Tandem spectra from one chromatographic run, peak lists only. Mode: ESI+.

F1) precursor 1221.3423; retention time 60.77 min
- Major (over 15%): 355.073, 378.408, 713.318, 833.198, 1075.959, 1108.896, 1125.912, 1148.302, 1160.587, 1187.425, 1205.060
- Minor (up to 15%): 771.859, 1108.100, 1162.189

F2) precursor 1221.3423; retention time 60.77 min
- Major (over 15%): 430.204, 504.351, 575.515, 683.653, 804.590, 836.318, 1016.057, 1058.930, 1117.139, 1159.006, 1179.388, 1186.419, 1203.091, 1204.063

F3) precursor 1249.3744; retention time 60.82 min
- Major (over 15%): 267.029, 355.122, 356.096, 429.050, 430.176, 504.055, 519.137, 520.132, 964.416, 986.319, 1009.062, 1128.171, 1184.883, 1186.386

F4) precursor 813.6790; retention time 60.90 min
- Major (over 15%): 184.033, 628.645, 753.604
- Minor (up to 15%): 185.005, 627.660, 726.529, 754.649, 794.800, 795.733

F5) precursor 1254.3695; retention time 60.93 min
- Major (over 15%): 355.180, 356.133, 430.223, 431.164, 433.146, 505.742, 520.507, 644.358, 971.008, 1170.056, 1191.343, 1193.110, 1194.947, 1236.149

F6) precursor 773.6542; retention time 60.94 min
- Major (over 15%): 184.040, 755.728
- Minor (up to 15%): 632.654

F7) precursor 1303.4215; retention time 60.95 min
- Major (over 15%): 779.590, 826.643, 861.622, 996.854, 998.076, 1032.183, 1059.136, 1064.255, 1179.976, 1219.220, 1223.147, 1229.905, 1286.047, 1286.797

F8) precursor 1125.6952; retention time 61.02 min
- Major (over 15%): 787.329, 843.392, 899.456, 955.516
- Minor (up to 15%): 109.040, 356.011, 398.958, 539.918, 574.631, 731.265, 748.992, 772.768, 996.200, 1025.058

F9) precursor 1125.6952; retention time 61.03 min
- Major (over 15%): 899.475, 955.547, 1011.707, 1067.577, 1107.016, 1108.038
- Minor (up to 15%): 751.747, 810.631, 843.528, 1012.492, 1034.177, 1040.684, 1066.054, 1089.356

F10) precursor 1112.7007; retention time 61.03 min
- Major (over 15%): 787.329, 843.393, 899.455, 955.518
- Minor (up to 15%): 99.940, 731.268, 1011.581

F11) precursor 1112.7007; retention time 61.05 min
- Major (over 15%): 955.576, 1011.632, 1067.707
- Minor (up to 15%): 899.534, 1012.562, 1068.590

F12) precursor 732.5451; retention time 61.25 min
- Major (over 15%): 183.970, 591.574
- Minor (up to 15%): 340.259, 364.189, 365.201, 366.302, 368.278, 392.259, 393.284, 394.274, 592.273, 714.655

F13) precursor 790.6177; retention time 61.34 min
- Major (over 15%): 184.036, 185.026
- Minor (up to 15%): 185.999, 605.703, 649.573, 747.542

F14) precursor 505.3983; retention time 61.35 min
- Major (over 15%): 445.399, 460.332, 487.499, 488.483
- Minor (up to 15%): 123.162, 283.200, 333.309, 417.273, 431.365, 447.279, 459.539, 463.415, 486.657, 497.130

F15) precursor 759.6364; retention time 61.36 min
- Major (over 15%): 183.977, 618.618, 741.676
- Minor (up to 15%): 184.969, 281.026, 282.047, 503.104, 504.115, 617.669, 661.625, 699.665, 700.666

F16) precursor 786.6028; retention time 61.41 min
- Major (over 15%): 184.056, 726.610, 727.617
- Minor (up to 15%): 184.997, 601.619, 602.621, 603.596, 645.760, 725.582, 767.774, 768.745

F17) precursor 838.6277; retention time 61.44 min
- Major (over 15%): 184.014, 653.632, 778.633, 779.639, 791.613
- Minor (up to 15%): 652.721, 654.616, 655.632, 756.612, 761.575, 777.645, 780.665

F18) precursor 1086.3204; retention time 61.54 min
- Major (over 15%): 355.082, 356.219, 429.181, 430.160, 503.226, 1037.574, 1038.377, 1052.361, 1069.216
- Minor (up to 15%): 280.958, 342.061, 445.127, 446.178, 504.310

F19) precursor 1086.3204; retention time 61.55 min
- Major (over 15%): 281.044, 355.045, 429.018, 503.169, 1037.208, 1051.332
- Minor (up to 15%): 341.016, 371.111, 445.183, 577.117, 799.021, 1027.743, 1035.784, 1068.116

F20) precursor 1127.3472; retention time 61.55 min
- Major (over 15%): 364.248, 594.398, 742.662, 814.050, 836.069, 898.852, 900.426, 920.478, 972.290, 1040.052, 1043.770, 1067.165, 1068.077, 1110.151

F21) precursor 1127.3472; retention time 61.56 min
- Major (over 15%): 364.278, 755.682, 821.844, 846.648, 870.886, 899.897, 1044.880, 1068.004, 1069.277, 1083.396, 1091.008, 1108.993, 1109.910, 1110.604

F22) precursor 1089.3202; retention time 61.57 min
- Major (over 15%): 355.071, 356.206, 357.141, 429.244, 431.155, 503.123, 504.214, 505.326, 506.214, 542.398, 1029.490, 1039.382, 1040.330, 1054.420

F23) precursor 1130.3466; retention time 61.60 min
- Major (over 15%): 503.395, 826.745, 839.868, 1025.840, 1039.900, 1041.822, 1056.149, 1068.161, 1070.023, 1071.231, 1072.244, 1099.042, 1112.055, 1112.962

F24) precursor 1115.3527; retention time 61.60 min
- Major (over 15%): 281.031, 282.110, 340.960, 355.090, 356.074, 357.121, 371.187, 429.179, 430.098, 431.169, 503.170, 505.187, 1039.336, 1053.300

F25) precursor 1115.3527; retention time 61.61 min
- Major (over 15%): 267.021, 281.164, 341.046, 355.115, 356.043, 371.242, 429.038, 430.081, 503.150, 504.193, 756.568, 1038.220, 1097.068, 1098.237

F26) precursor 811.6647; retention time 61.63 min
- Major (over 15%): 184.000, 628.621, 751.605, 752.576
- Minor (up to 15%): 627.609, 793.732

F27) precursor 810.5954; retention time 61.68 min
- Major (over 15%): 627.592, 750.712, 751.562
- Minor (up to 15%): 183.985

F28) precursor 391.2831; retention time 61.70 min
- Major (over 15%): 113.075, 149.004, 166.971, 260.973, 279.096
- Minor (up to 15%): 71.091, 373.290

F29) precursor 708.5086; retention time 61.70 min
- Major (over 15%): 439.202, 495.265, 551.327
- Minor (up to 15%): 184.073, 607.390

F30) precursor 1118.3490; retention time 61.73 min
- Major (over 15%): 264.205, 355.105, 357.107, 429.047, 614.774, 616.784, 631.690, 632.672, 835.831, 956.913, 1041.239, 1055.375, 1100.081, 1101.044

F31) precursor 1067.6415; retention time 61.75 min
- Major (over 15%): 787.329, 843.393, 899.456, 955.518, 1011.579
- Minor (up to 15%): 99.940

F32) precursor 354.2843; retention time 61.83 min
- Major (over 15%): 103.070, 175.079, 337.233
- Minor (up to 15%): 336.389

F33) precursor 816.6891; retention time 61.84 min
- Major (over 15%): 184.073, 185.077
- Minor (up to 15%): 186.077

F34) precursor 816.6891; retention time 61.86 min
- Major (over 15%): 183.972, 185.002, 185.994, 798.722
- Minor (up to 15%): 631.558, 756.624, 757.646, 773.651, 797.767

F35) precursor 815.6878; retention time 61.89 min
- Major (over 15%): 184.014, 185.018, 797.703
- Minor (up to 15%): 185.950, 796.745

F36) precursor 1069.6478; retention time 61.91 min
- Major (over 15%): 788.333, 789.336, 844.397, 845.400, 900.459, 901.462, 957.525
- Minor (up to 15%): 93.933, 731.270, 732.271, 733.275, 787.330, 843.395, 956.522

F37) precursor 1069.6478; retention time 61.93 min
- Major (over 15%): 957.615, 1012.785, 1013.625
- Minor (up to 15%): 956.632, 1014.382

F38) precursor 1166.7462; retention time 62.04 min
- Major (over 15%): 100.112, 787.330, 843.393, 899.456, 955.518
- Minor (up to 15%): 99.939, 731.269, 1011.588

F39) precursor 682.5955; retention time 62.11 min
- Major (over 15%): 411.450, 637.410, 664.661
- Minor (up to 15%): 311.370, 341.391, 409.474, 410.413, 548.575, 549.557, 601.513, 619.768, 626.502, 646.714, 665.644

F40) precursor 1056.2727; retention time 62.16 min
- Major (over 15%): 266.952, 280.925, 340.976, 355.029, 371.056, 429.016, 445.086, 503.201, 519.133, 1038.003
- Minor (up to 15%): 250.959, 325.010, 995.897, 1038.946

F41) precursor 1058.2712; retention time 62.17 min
- Major (over 15%): 266.909, 281.077, 341.033, 355.042, 356.112, 357.122, 371.150, 372.104, 373.138, 429.124, 430.139, 445.208, 446.196, 447.094

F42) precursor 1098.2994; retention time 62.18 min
- Major (over 15%): 485.572, 489.428, 810.876, 811.842, 835.684, 836.844, 837.711, 882.961, 979.831, 1038.688, 1039.783, 1053.182, 1081.163, 1082.055

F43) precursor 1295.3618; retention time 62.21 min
- Major (over 15%): 355.094, 503.130, 1260.170, 1261.370
- Minor (up to 15%): 282.097, 429.034, 504.212, 623.509, 669.343, 804.784, 835.839, 1089.910, 1221.074, 1244.864

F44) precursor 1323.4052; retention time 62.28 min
- Major (over 15%): 281.028, 341.113, 355.070, 356.068, 357.073, 429.078, 430.097, 431.179, 446.140, 503.192, 504.164, 505.147, 1261.359
- Minor (up to 15%): 445.052

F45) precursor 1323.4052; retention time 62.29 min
- Major (over 15%): 281.111, 324.985, 341.095, 355.127, 356.118, 371.098, 429.072, 430.110, 503.121, 504.149, 1259.036, 1260.283
- Minor (up to 15%): 445.190, 1305.480

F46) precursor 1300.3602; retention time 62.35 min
- Major (over 15%): 1265.151

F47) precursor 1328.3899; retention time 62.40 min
- Major (over 15%): 355.118, 429.213, 430.224, 431.125, 433.151, 505.249, 702.574, 777.726, 967.774, 1043.254, 1087.741, 1219.443, 1265.259, 1269.850

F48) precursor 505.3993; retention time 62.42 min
- Major (over 15%): 281.046, 282.122, 283.037, 417.077, 445.497, 447.421, 459.560, 460.278, 486.876, 487.596, 488.526
- Minor (up to 15%): 223.159, 341.171, 497.176

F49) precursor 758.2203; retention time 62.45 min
- Major (over 15%): 149.045, 167.055, 184.073, 221.084, 225.043, 239.095, 281.051, 299.062, 341.018, 344.976, 355.070, 359.029, 415.037, 429.089

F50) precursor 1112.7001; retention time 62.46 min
- Major (over 15%): 955.517, 1011.576
- Minor (up to 15%): 899.459

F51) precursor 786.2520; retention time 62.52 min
- Major (over 15%): 183.991, 726.544, 727.542
- Minor (up to 15%): 184.885, 601.590, 602.584, 644.679, 645.707, 725.523, 767.740, 768.772

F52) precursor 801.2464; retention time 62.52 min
- Major (over 15%): 183.988, 659.648, 660.623, 757.562, 782.766, 783.758
- Minor (up to 15%): 184.930, 619.560, 677.602, 740.641, 741.612, 742.599, 743.737, 758.710

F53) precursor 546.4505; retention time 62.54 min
- Major (over 15%): 447.331, 501.399, 528.492, 529.480
- Minor (up to 15%): 483.387, 486.423, 488.436, 527.606

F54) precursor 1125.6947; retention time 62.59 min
- Major (over 15%): 803.732, 809.429, 835.686, 836.634, 909.524, 1025.807, 1065.108, 1065.855, 1067.566, 1079.610, 1080.720, 1090.115, 1107.201, 1108.142

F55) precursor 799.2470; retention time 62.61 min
- Major (over 15%): 184.038, 739.528, 781.739
- Minor (up to 15%): 616.619, 657.541, 658.606, 675.736, 740.614, 755.696

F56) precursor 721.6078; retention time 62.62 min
- Major (over 15%): 184.073
- Minor (up to 15%): 185.077

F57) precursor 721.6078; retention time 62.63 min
- Major (over 15%): 184.022, 185.037, 661.542, 676.677, 703.743
- Minor (up to 15%): 437.305, 578.579, 579.758, 597.662, 623.608, 647.574, 658.710, 663.602, 704.745

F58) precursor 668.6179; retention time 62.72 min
- Major (over 15%): 283.243, 311.285, 312.344, 551.541, 605.564, 623.419, 633.700, 650.655, 651.695, 668.614
- Minor (up to 15%): 341.371, 369.397, 587.695, 608.491

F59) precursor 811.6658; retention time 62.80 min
- Major (over 15%): 751.694, 752.614
- Minor (up to 15%): 184.004, 627.634, 628.615, 670.698, 750.703, 793.734

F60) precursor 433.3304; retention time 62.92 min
- Major (over 15%): 85.062, 127.060, 141.046, 148.976, 275.076, 289.070, 293.112, 307.131, 320.909, 322.915, 415.433
- Minor (up to 15%): 210.941, 318.940, 416.414

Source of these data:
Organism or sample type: Mus musculus
MS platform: LTQ Orbitrap Velos Pro
This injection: method: lipidomics LC-MS/MS positive mode, LTQ Orbitrap Velos Pro; time: 1 days; material: lung
Study: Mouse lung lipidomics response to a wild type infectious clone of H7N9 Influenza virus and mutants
